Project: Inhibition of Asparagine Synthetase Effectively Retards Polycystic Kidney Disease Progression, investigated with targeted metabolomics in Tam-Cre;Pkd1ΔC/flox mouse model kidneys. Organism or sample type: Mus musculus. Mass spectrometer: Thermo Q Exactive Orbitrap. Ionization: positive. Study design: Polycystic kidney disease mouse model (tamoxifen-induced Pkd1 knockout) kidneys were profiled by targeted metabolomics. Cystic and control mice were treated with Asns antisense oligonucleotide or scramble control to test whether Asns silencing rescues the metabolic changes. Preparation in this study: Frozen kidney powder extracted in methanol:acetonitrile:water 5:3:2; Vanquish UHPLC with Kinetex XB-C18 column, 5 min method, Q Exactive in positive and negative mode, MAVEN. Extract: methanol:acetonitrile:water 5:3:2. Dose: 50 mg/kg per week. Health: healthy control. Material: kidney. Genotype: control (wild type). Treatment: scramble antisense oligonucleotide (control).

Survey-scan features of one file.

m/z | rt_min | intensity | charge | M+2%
587.082 | 1.84 | 1.0e5 | - | -
259.154 | 1.84 | 9.1e4 | - | -
330.137 | 1.84 | 7.6e4 | - | -
466.134 | 1.84 | 9.3e5 | 1 | -
99.014 | 1.84 | 6.2e5 | - | -
224.128 | 1.84 | 5.7e5 | - | -
192.066 | 1.84 | 5.0e5 | - | -
251.103 | 1.84 | 4.9e5 | - | -
441.115 | 1.84 | 3.8e5 | - | -
255.159 | 1.84 | 3.5e5 | - | -
343.211 | 1.84 | 3.4e5 | - | -
266.102 | 1.84 | 3.2e5 | - | -
159.044 | 1.84 | 2.8e5 | - | -
171.099 | 1.84 | 2.6e5 | - | -
417.175 | 1.84 | 2.3e5 | - | -
365.193 | 1.84 | 2.1e5 | - | -
274.201 | 1.84 | 1.8e5 | - | -
123.117 | 1.84 | 1.7e5 | - | -
213.149 | 1.84 | 1.6e5 | - | -
290.160 | 1.84 | 1.5e5 | - | -
283.190 | 1.84 | 1.3e5 | - | -
174.055 | 1.84 | 1.1e5 | - | -
330.163 | 1.84 | 1.1e5 | - | -
129.055 | 1.84 | 1.1e5 | - | -
304.175 | 1.84 | 1.0e5 | - | -
172.097 | 1.84 | 7.8e5 | - | -
243.102 | 1.84 | 6.9e5 | - | -
334.165 | 1.84 | 4.5e5 | - | -
383.112 | 1.84 | 4.5e5 | - | -
265.097 | 1.84 | 4.4e5 | - | -
398.254 | 1.84 | 4.1e5 | - | -
419.134 | 1.84 | 4.1e5 | - | -
195.138 | 1.84 | 3.9e5 | - | -
245.138 | 1.84 | 3.7e5 | - | -
392.228 | 1.84 | 3.7e5 | - | -
244.096 | 1.84 | 3.0e5 | - | -
377.196 | 1.84 | 2.9e5 | - | -
305.111 | 1.84 | 2.5e5 | - | -
473.053 | 1.84 | 2.4e5 | - | -
362.254 | 1.84 | 2.3e5 | - | -
286.201 | 1.84 | 1.5e5 | - | -
285.132 | 1.84 | 1.1e5 | - | -
265.180 | 1.84 | 1.1e5 | - | -
360.238 | 1.84 | 8.7e4 | - | -
298.201 | 1.84 | 8.1e4 | - | -
108.015 | 1.84 | 8.0e4 | - | -
204.105 | 1.85 | 1.3e6 | - | -
242.139 | 1.85 | 1.0e6 | 1 | -
308.153 | 1.85 | 9.8e5 | - | -
264.127 | 1.85 | 8.3e5 | - | -
165.530 | 1.85 | 7.1e5 | - | -
289.027 | 1.85 | 6.9e5 | - | -
176.071 | 1.85 | 6.5e5 | - | -
91.054 | 1.85 | 5.6e5 | - | -
271.165 | 1.85 | 3.2e5 | - | -
290.178 | 1.85 | 2.9e5 | - | -
116.071 | 1.85 | 2.9e5 | - | -
330.054 | 1.85 | 2.7e5 | - | -
257.168 | 1.85 | 2.5e5 | - | -
361.139 | 1.85 | 2.5e5 | - | -
204.123 | 1.85 | 2.2e5 | - | -
264.123 | 1.85 | 2.2e5 | - | -
345.227 | 1.85 | 2.1e5 | - | -
214.144 | 1.85 | 2.0e5 | - | -
133.052 | 1.85 | 1.9e5 | - | -
247.087 | 1.85 | 1.9e5 | - | -
291.097 | 1.85 | 1.9e5 | - | -
213.112 | 1.85 | 1.7e5 | - | -
156.102 | 1.85 | 1.6e5 | - | -
363.217 | 1.85 | 1.5e5 | - | -
332.054 | 1.85 | 1.4e5 | - | -
128.107 | 1.85 | 1.3e5 | - | -
177.127 | 1.85 | 9.7e4 | - | -
148.076 | 1.85 | 9.5e4 | - | -
120.081 | 1.85 | 8.6e4 | - | -
100.039 | 1.85 | 8.5e4 | - | -
99.014 | 1.85 | 7.4e5 | - | -
278.106 | 1.85 | 3.8e5 | - | -
130.065 | 1.85 | 3.7e5 | - | -
255.074 | 1.85 | 2.8e5 | - | -
294.006 | 1.85 | 2.8e5 | - | -
365.232 | 1.85 | 2.0e5 | - | -
166.531 | 1.85 | 1.7e5 | - | -
187.133 | 1.85 | 1.0e5 | - | -
153.127 | 1.85 | 9.4e4 | - | -
108.518 | 1.85 | 9.0e4 | - | -
331.205 | 1.86 | 1.5e6 | 1 | -
379.211 | 1.86 | 1.1e6 | 1 | -
293.150 | 1.86 | 1.1e6 | 1 | -
244.154 | 1.86 | 7.7e5 | - | -
299.149 | 1.86 | 6.6e5 | - | -
246.134 | 1.86 | 5.4e5 | - | -
299.128 | 1.86 | 3.7e5 | - | -
165.076 | 1.86 | 3.4e5 | - | -
234.152 | 1.86 | 2.0e5 | - | -
135.081 | 1.86 | 1.7e5 | - | -
164.523 | 1.86 | 1.6e5 | - | -
184.133 | 1.86 | 1.4e5 | - | -
409.183 | 1.86 | 1.1e5 | - | -
492.186 | 1.86 | 1.1e5 | - | -
249.185 | 1.86 | 1.0e5 | - | -
155.992 | 1.86 | 1.0e5 | - | -
444.296 | 1.86 | 9.3e4 | - | -
167.070 | 1.86 | 7.7e4 | - | -
99.512 | 1.86 | 1.5e6 | - | -
349.989 | 1.86 | 6.9e5 | 1 | -
97.515 | 1.86 | 6.2e5 | - | -
332.243 | 1.86 | 5.7e5 | - | -
268.154 | 1.86 | 5.2e5 | - | -
90.008 | 1.86 | 3.6e5 | - | -
308.963 | 1.86 | 3.0e5 | - | -
272.033 | 1.86 | 2.4e5 | - | -
267.134 | 1.86 | 2.4e5 | - | -
184.097 | 1.86 | 2.2e5 | - | -
315.144 | 1.86 | 1.9e5 | - | -
381.227 | 1.86 | 1.9e5 | - | -
321.131 | 1.86 | 1.8e5 | - | -
250.144 | 1.86 | 1.7e5 | - | -
172.133 | 1.86 | 1.7e5 | - | -
220.097 | 1.86 | 1.5e5 | - | -
315.132 | 1.86 | 1.5e5 | - | -
367.175 | 1.86 | 1.5e5 | - | -
166.106 | 1.86 | 1.4e5 | - | -
385.147 | 1.86 | 1.2e5 | - | -
232.097 | 1.86 | 1.2e5 | - | -
380.192 | 1.86 | 1.2e5 | - | -
246.170 | 1.86 | 1.1e5 | - | -
272.149 | 1.86 | 1.0e5 | - | -
241.086 | 1.86 | 7.9e4 | - | -
288.217 | 1.87 | 1.4e6 | - | -
297.144 | 1.87 | 1.4e6 | 1 | -
208.097 | 1.87 | 6.2e5 | - | -
400.270 | 1.87 | 5.2e5 | - | -
88.509 | 1.87 | 3.4e5 | - | -
169.122 | 1.87 | 2.9e5 | - | -
301.162 | 1.87 | 2.5e5 | - | -
243.159 | 1.87 | 2.1e5 | - | -
338.163 | 1.87 | 2.0e5 | - | -
238.107 | 1.87 | 1.8e5 | - | -
325.212 | 1.87 | 1.7e5 | - | -
171.102 | 1.87 | 1.5e5 | - | -
300.217 | 1.87 | 1.0e5 | - | -
157.989 | 1.87 | 1.0e5 | - | -
254.066 | 1.87 | 1.0e5 | - | -
327.178 | 1.87 | 8.6e4 | - | -
133.101 | 1.87 | 7.9e4 | - | -
248.168 | 1.87 | 1.4e6 | 1 | -
99.014 | 1.87 | 8.1e5 | - | -
537.233 | 1.87 | 5.4e5 | 1 | -
186.112 | 1.87 | 5.1e5 | - | -
287.196 | 1.87 | 4.7e5 | - | -
231.141 | 1.87 | 3.2e5 | - | -
267.074 | 1.87 | 2.5e5 | - | -
374.181 | 1.87 | 1.6e5 | - | -
319.127 | 1.87 | 1.6e5 | - | -
322.132 | 1.87 | 1.3e5 | - | -
411.162 | 1.87 | 1.1e5 | - | -
240.159 | 1.87 | 8.8e4 | - | -
175.090 | 1.87 | 8.3e4 | - | -
241.180 | 1.87 | 8.2e4 | - | -
197.154 | 1.87 | 8.0e4 | - | -
174.112 | 1.88 | 9.2e5 | - | -
226.119 | 1.88 | 3.8e5 | - | -
596.356 | 1.88 | 2.2e5 | 1 | -
112.520 | 1.88 | 1.9e5 | - | -
370.150 | 1.88 | 1.8e5 | - | -
392.191 | 1.88 | 1.5e5 | - | -
244.084 | 1.88 | 1.3e5 | - | -
315.123 | 1.88 | 1.1e5 | - | -
346.168 | 1.88 | 9.4e4 | - | -
516.299 | 1.88 | 8.9e4 | - | -
359.170 | 1.88 | 8.1e4 | - | -
116.107 | 1.88 | 7.5e4 | - | -
273.167 | 1.88 | 7.5e5 | 1 | -
251.185 | 1.88 | 6.7e5 | 1 | -
218.139 | 1.88 | 5.6e5 | - | -
131.974 | 1.88 | 4.9e5 | - | -
247.108 | 1.88 | 3.4e5 | - | -
223.169 | 1.88 | 2.1e5 | - | -
241.143 | 1.88 | 1.9e5 | - | -
304.158 | 1.88 | 1.9e5 | - | -
240.087 | 1.88 | 1.7e5 | - | -
336.147 | 1.88 | 1.6e5 | - | -
251.131 | 1.88 | 1.6e5 | - | -
570.355 | 1.88 | 1.1e5 | - | -
115.075 | 1.89 | 1.8e6 | - | -
373.274 | 1.89 | 1.0e6 | 1 | -
252.159 | 1.89 | 8.3e5 | 1 | -
112.528 | 1.89 | 3.8e5 | - | -
355.263 | 1.89 | 3.6e5 | 1 | -
571.347 | 1.89 | 3.5e5 | 1 | -
333.650 | 1.89 | 3.3e5 | 2 | -
391.284 | 1.89 | 3.0e5 | - | -
318.137 | 1.89 | 2.6e5 | - | -
402.285 | 1.89 | 2.0e5 | - | -
111.969 | 1.89 | 1.6e5 | - | -
593.330 | 1.89 | 1.6e5 | - | -
267.195 | 1.89 | 1.3e5 | - | -
256.154 | 1.89 | 1.2e5 | - | -
100.014 | 1.89 | 1.2e5 | - | -
303.131 | 1.89 | 1.2e5 | - | -
588.374 | 1.89 | 1.1e5 | - | -
255.207 | 1.89 | 8.8e4 | - | -
365.116 | 1.89 | 8.6e4 | - | -
119.029 | 1.89 | 7.4e4 | - | -
137.133 | 1.89 | 8.9e5 | 1 | -
188.201 | 1.89 | 7.6e5 | - | -
425.215 | 1.89 | 5.6e5 | 1 | -
347.185 | 1.89 | 4.5e5 | - | -
284.058 | 1.89 | 4.2e5 | - | -
281.150 | 1.89 | 3.4e5 | - | -
127.112 | 1.89 | 3.3e5 | - | -
172.956 | 1.89 | 1.9e5 | - | -
81.070 | 1.89 | 1.7e5 | - | -
90.055 | 1.89 | 9.4e4 | - | -
119.523 | 1.89 | 8.8e4 | - | -
237.149 | 1.89 | 1.7e6 | 1 | -
131.049 | 1.89 | 1.6e6 | 1 | -
434.238 | 1.89 | 7.6e5 | 1 | -
439.194 | 1.89 | 6.7e5 | 1 | -
181.086 | 1.89 | 6.3e5 | - | -
542.322 | 1.89 | 3.3e5 | 1 | -
68.993 | 1.89 | 2.2e5 | - | -
358.259 | 1.89 | 2.0e5 | - | -
441.246 | 1.89 | 1.6e5 | - | -
312.217 | 1.89 | 1.4e5 | - | -
301.027 | 1.89 | 1.2e5 | - | -
286.636 | 1.89 | 1.1e5 | - | -
195.076 | 1.89 | 1.1e5 | - | -
126.972 | 1.89 | 9.7e4 | - | -
107.020 | 1.89 | 8.7e4 | - | -
116.524 | 1.89 | 7.8e4 | - | -
287.633 | 1.90 | 1.4e6 | 2 | -
239.139 | 1.90 | 1.2e6 | 1 | -
109.023 | 1.90 | 1.0e6 | - | -
118.528 | 1.90 | 6.1e5 | - | -
202.217 | 1.90 | 5.6e5 | - | -
198.149 | 1.90 | 3.4e5 | - | -
77.999 | 1.90 | 3.2e5 | - | -
218.121 | 1.90 | 3.0e5 | - | -
216.159 | 1.90 | 2.3e5 | - | -
286.165 | 1.90 | 2.2e5 | - | -
300.290 | 1.90 | 1.7e5 | - | -
171.530 | 1.90 | 1.6e5 | - | -
180.990 | 1.90 | 1.6e5 | - | -
308.147 | 1.90 | 1.3e5 | - | -
289.631 | 1.90 | 1.3e5 | - | -
269.138 | 1.90 | 1.1e5 | - | -
238.141 | 1.90 | 1.1e5 | - | -
119.528 | 1.90 | 1.0e5 | - | -
212.092 | 1.90 | 9.7e4 | - | -
125.096 | 1.90 | 9.4e4 | - | -
91.006 | 1.90 | 8.3e4 | - | -
178.086 | 1.90 | 7.7e4 | - | -
228.159 | 1.90 | 7.7e4 | - | -
172.043 | 1.90 | 1.2e6 | - | -
262.238 | 1.90 | 5.6e5 | - | -
274.184 | 1.90 | 4.7e5 | - | -
288.633 | 1.90 | 3.9e5 | 2 | -
314.233 | 1.90 | 3.9e5 | 1 | -
112.519 | 1.90 | 3.3e5 | - | -
138.055 | 1.90 | 2.6e5 | - | -
97.065 | 1.90 | 2.4e5 | - | -
230.175 | 1.90 | 2.1e5 | - | -
195.993 | 1.90 | 1.9e5 | - | -
380.243 | 1.90 | 1.8e5 | - | -
207.105 | 1.90 | 1.7e5 | - | -
327.217 | 1.90 | 1.7e5 | - | -
112.518 | 1.90 | 1.5e5 | - | -
120.045 | 1.90 | 1.3e5 | - | -
309.206 | 1.90 | 1.0e5 | - | -
167.999 | 1.90 | 1.0e5 | - | -
334.186 | 1.90 | 9.7e4 | - | -
339.141 | 1.90 | 8.8e4 | - | -
162.076 | 1.90 | 7.5e4 | - | -
310.664 | 1.90 | 7.2e4 | - | -
110.522 | 1.91 | 1.5e6 | - | -
188.128 | 1.91 | 7.3e5 | - | -
91.505 | 1.91 | 3.2e5 | - | -
599.096 | 1.91 | 2.3e5 | - | -
260.222 | 1.91 | 2.2e5 | - | -
287.091 | 1.91 | 2.2e5 | - | -
117.960 | 1.91 | 1.9e5 | - | -
406.207 | 1.91 | 1.6e5 | - | -
199.169 | 1.91 | 1.3e5 | - | -
101.509 | 1.91 | 1.2e5 | - | -
291.195 | 1.91 | 1.2e5 | - | -
120.026 | 1.91 | 1.1e5 | - | -
282.910 | 1.91 | 9.5e4 | - | -
117.028 | 1.91 | 8.3e4 | - | -
271.154 | 1.91 | 7.7e4 | - | -
174.953 | 1.91 | 7.4e4 | - | -
194.081 | 1.91 | 5.0e5 | - | -
90.008 | 1.91 | 3.7e5 | - | -
482.324 | 1.91 | 3.2e5 | - | -
244.227 | 1.91 | 2.6e5 | - | -
388.196 | 1.91 | 1.6e5 | - | -
236.092 | 1.91 | 1.2e5 | - | -
227.164 | 1.91 | 1.0e5 | - | -
198.112 | 1.91 | 8.0e4 | - | -
546.355 | 1.92 | 4.5e5 | 1 | -
345.227 | 1.92 | 3.2e5 | 1 | -
324.994 | 1.92 | 2.4e5 | - | -
274.165 | 1.92 | 2.2e5 | - | -
181.122 | 1.92 | 1.9e5 | - | -
322.165 | 1.92 | 1.9e5 | - | -
152.995 | 1.92 | 1.8e5 | - | -
229.141 | 1.92 | 1.7e5 | - | -
155.994 | 1.92 | 1.7e5 | - | -
165.091 | 1.92 | 1.4e5 | - | -
254.175 | 1.92 | 1.3e5 | - | -
303.058 | 1.92 | 1.2e5 | - | -
337.038 | 1.92 | 1.0e5 | - | -
523.254 | 1.92 | 1.0e5 | - | -
186.149 | 1.92 | 8.1e4 | - | -
99.512 | 1.92 | 1.8e6 | - | -
156.991 | 1.92 | 6.0e5 | - | -
335.022 | 1.92 | 5.8e5 | 1 | -
110.521 | 1.92 | 4.3e5 | - | -
360.274 | 1.92 | 3.6e5 | - | -
302.305 | 1.92 | 3.5e5 | - | -
636.387 | 1.92 | 2.5e5 | 1 | -
461.108 | 1.92 | 1.9e5 | - | -
348.147 | 1.92 | 1.6e5 | - | -
296.058 | 1.92 | 1.4e5 | - | -
492.816 | 1.92 | 8.8e4 | - | -
277.122 | 1.92 | 8.1e4 | - | -
255.065 | 1.93 | 8.7e5 | 1 | -
482.361 | 1.93 | 8.0e5 | 1 | -
113.017 | 1.93 | 5.6e5 | - | -
334.132 | 1.93 | 4.9e5 | - | -
114.073 | 1.93 | 4.7e5 | - | -
200.128 | 1.93 | 3.4e5 | - | -
315.264 | 1.93 | 2.8e5 | - | -
316.121 | 1.93 | 1.8e5 | - | -
170.469 | 1.93 | 1.4e5 | - | -
132.035 | 1.93 | 1.3e5 | - | -
555.310 | 1.93 | 7.4e4 | - | -
340.248 | 1.93 | 7.4e4 | - | -
181.988 | 1.93 | 7.2e4 | - | -
316.248 | 1.93 | 1.1e6 | 1 | -
359.327 | 1.93 | 9.5e5 | 1 | -
111.519 | 1.93 | 4.5e5 | - | -
384.274 | 1.93 | 4.4e5 | 1 | -
285.076 | 1.93 | 4.0e5 | 1 | -
382.259 | 1.93 | 4.0e5 | - | -
309.227 | 1.93 | 3.6e5 | - | -
331.209 | 1.93 | 3.6e5 | - | -
208.097 | 1.93 | 2.6e5 | - | -
298.074 | 1.93 | 1.7e5 | - | -
349.258 | 1.93 | 1.2e5 | - | -
375.322 | 1.93 | 1.2e5 | - | -
328.248 | 1.93 | 1.2e5 | - | -
129.543 | 1.93 | 9.6e4 | - | -
289.157 | 1.93 | 8.6e4 | - | -
253.155 | 1.93 | 8.4e4 | - | -
163.133 | 1.93 | 1.8e6 | 1 | -
494.812 | 1.93 | 4.5e5 | - | -
306.137 | 1.93 | 3.9e5 | - | -
107.070 | 1.93 | 3.4e5 | - | -
158.986 | 1.93 | 2.5e5 | - | -
300.199 | 1.93 | 1.7e5 | - | -
89.060 | 1.93 | 1.2e5 | - | -
285.066 | 1.93 | 1.1e5 | - | -
209.013 | 1.93 | 1.1e5 | - | -
331.248 | 1.93 | 7.5e4 | - | -
127.112 | 1.94 | 1.5e6 | 1 | -
212.165 | 1.94 | 5.9e5 | - | -
145.122 | 1.94 | 5.6e5 | - | -
288.181 | 1.94 | 4.7e5 | - | -
115.964 | 1.94 | 4.5e5 | - | -
230.175 | 1.94 | 4.2e5 | - | -
231.076 | 1.94 | 3.2e5 | - | -
207.018 | 1.94 | 2.9e5 | - | -
310.162 | 1.94 | 2.6e5 | - | -
450.176 | 1.94 | 2.2e5 | - | -
344.153 | 1.94 | 1.3e5 | - | -
350.163 | 1.94 | 1.3e5 | - | -
183.988 | 1.94 | 1.2e5 | - | -
512.822 | 1.94 | 1.1e5 | - | -
151.056 | 1.94 | 9.4e4 | - | -
202.016 | 1.94 | 9.4e4 | - | -
191.143 | 1.94 | 9.1e4 | - | -
226.217 | 1.94 | 8.9e4 | - | -
535.838 | 1.94 | 8.0e4 | - | -
137.988 | 1.94 | 7.9e4 | - | -
150.056 | 1.94 | 7.9e4 | - | -
196.017 | 1.94 | 7.3e4 | - | -
131.534 | 1.94 | 9.4e5 | - | -
111.522 | 1.94 | 8.8e5 | - | -
90.507 | 1.94 | 7.5e5 | - | -
139.988 | 1.94 | 5.0e5 | - | -
132.531 | 1.94 | 4.3e5 | - | -
367.209 | 1.94 | 4.1e5 | 1 | -
318.279 | 1.94 | 4.1e5 | 1 | -
98.014 | 1.94 | 2.8e5 | - | -
552.403 | 1.94 | 2.6e5 | - | -
207.159 | 1.94 | 2.3e5 | - | -
140.996 | 1.94 | 1.3e5 | - | -
257.136 | 1.94 | 1.2e5 | - | -
